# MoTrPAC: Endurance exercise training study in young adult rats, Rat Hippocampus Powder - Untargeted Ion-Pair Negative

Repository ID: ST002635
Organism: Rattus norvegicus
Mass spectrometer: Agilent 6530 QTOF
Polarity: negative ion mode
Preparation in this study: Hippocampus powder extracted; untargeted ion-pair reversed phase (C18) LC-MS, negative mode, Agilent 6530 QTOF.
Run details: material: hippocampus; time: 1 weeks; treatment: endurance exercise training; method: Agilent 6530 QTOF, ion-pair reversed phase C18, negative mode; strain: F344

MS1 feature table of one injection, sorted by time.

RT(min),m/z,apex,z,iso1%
16.43,443.248,1.4e3,1,36
16.43,888.568,1.2e3,-,-
16.45,496.321,1.1e3,-,-
16.46,467.288,1.4e3,-,-
16.46,886.562,1.3e3,-,-
16.46,767.526,1.1e3,-,-
16.48,913.581,1.2e3,1,85
16.48,890.527,1.0e3,-,-
16.50,861.504,1.9e3,1,56
16.50,494.327,1.4e3,-,-
16.50,931.527,1.1e3,-,-
16.50,1104.522,9.4e2,-,-
16.51,1084.025,2.0e3,-,-
16.51,1064.995,1.6e3,-,-
16.51,929.112,1.0e3,-,-
16.53,1073.009,4.2e3,2,100
16.53,1115.501,1.9e3,1,89
16.53,1116.499,1.7e3,2,97
16.55,1083.024,2.7e3,2,120
16.55,1157.994,1.3e3,2,96
16.55,748.485,1.2e3,1,50
16.55,937.578,1.1e3,-,-
16.55,881.519,9.6e2,-,-
16.56,1094.015,1.6e3,2,151
16.56,390.000,1.0e3,-,-
16.56,527.308,1.0e3,-,-
16.56,1137.009,1.0e3,2,105
16.60,822.604,3.4e3,-,-
16.60,869.572,1.5e3,-,-
16.60,459.328,1.2e3,-,-
16.66,572.313,1.1e3,-,-
16.66,733.547,9.6e2,-,-
16.68,835.514,1.3e3,-,-
16.68,758.577,1.0e3,-,-
16.71,794.585,1.8e3,-,-
16.73,417.324,2.3e3,-,-
16.73,1076.502,1.1e3,-,-
16.73,852.499,1.1e3,1,55
16.75,935.553,9.7e2,1,52
16.76,401.899,2.7e3,-,-
16.76,908.542,1.1e3,-,-
16.78,847.524,2.1e3,-,-
16.78,545.282,1.3e3,-,-
16.78,750.543,1.1e3,-,-
16.78,932.505,1.0e3,-,-
16.78,63.993,1.0e3,-,-
16.80,1048.471,1.4e3,1,63
16.80,891.535,1.2e3,-,-
16.80,851.538,1.1e3,-,-
16.80,576.376,1.1e3,-,-
16.81,209.950,2.7e3,-,-
16.81,458.332,2.2e3,1,43
16.81,402.298,1.0e3,-,-
16.83,878.558,1.8e3,-,-
16.83,879.526,1.5e3,-,-
16.83,481.123,9.7e2,-,-
16.86,848.524,1.1e3,-,-
16.86,780.567,1.1e3,-,-
16.86,566.101,9.7e2,-,-
16.88,880.523,1.7e3,-,-
16.88,491.320,1.4e3,-,-
16.88,874.580,1.3e3,-,-
16.90,494.330,1.5e3,-,-
16.90,1083.026,1.5e3,2,123
16.90,1094.009,1.1e3,2,117
16.90,495.300,9.8e2,-,-
16.91,900.600,1.0e3,-,-
16.91,833.495,9.8e2,-,-
16.93,852.502,1.1e3,-,-
16.93,653.597,1.1e3,-,-
16.95,613.385,1.8e3,1,39
16.95,848.586,1.1e3,-,-
16.95,1020.508,9.9e2,-,-
16.95,1050.482,9.9e2,-,-
16.96,850.540,1.4e3,-,-
16.96,832.562,1.1e3,-,-
16.96,834.586,9.8e2,-,-
16.98,1018.012,2.6e3,2,108
16.98,903.464,1.2e3,2,94
16.98,1133.447,1.0e3,-,-
16.98,830.520,1.0e3,-,-
17.00,535.222,3.0e3,1,31
17.00,774.587,1.9e3,-,-
17.00,639.400,1.6e3,1,47
17.00,776.570,9.4e2,-,-
17.01,1029.875,4.0e3,1,54
17.01,359.296,2.1e3,-,-
17.01,753.524,1.5e3,1,70
17.01,1042.841,1.1e3,-,-
17.01,890.523,9.5e2,-,-
17.03,532.248,4.3e3,1,33
17.03,453.220,4.2e3,1,36
17.03,1011.856,3.4e3,1,94
17.03,529.274,3.1e3,1,37
17.03,428.252,2.7e3,1,33
17.03,756.500,1.9e3,1,63
17.03,431.226,1.5e3,-,-
17.03,1014.812,1.4e3,1,60
17.03,734.505,1.3e3,1,63
17.03,759.474,1.2e3,-,-
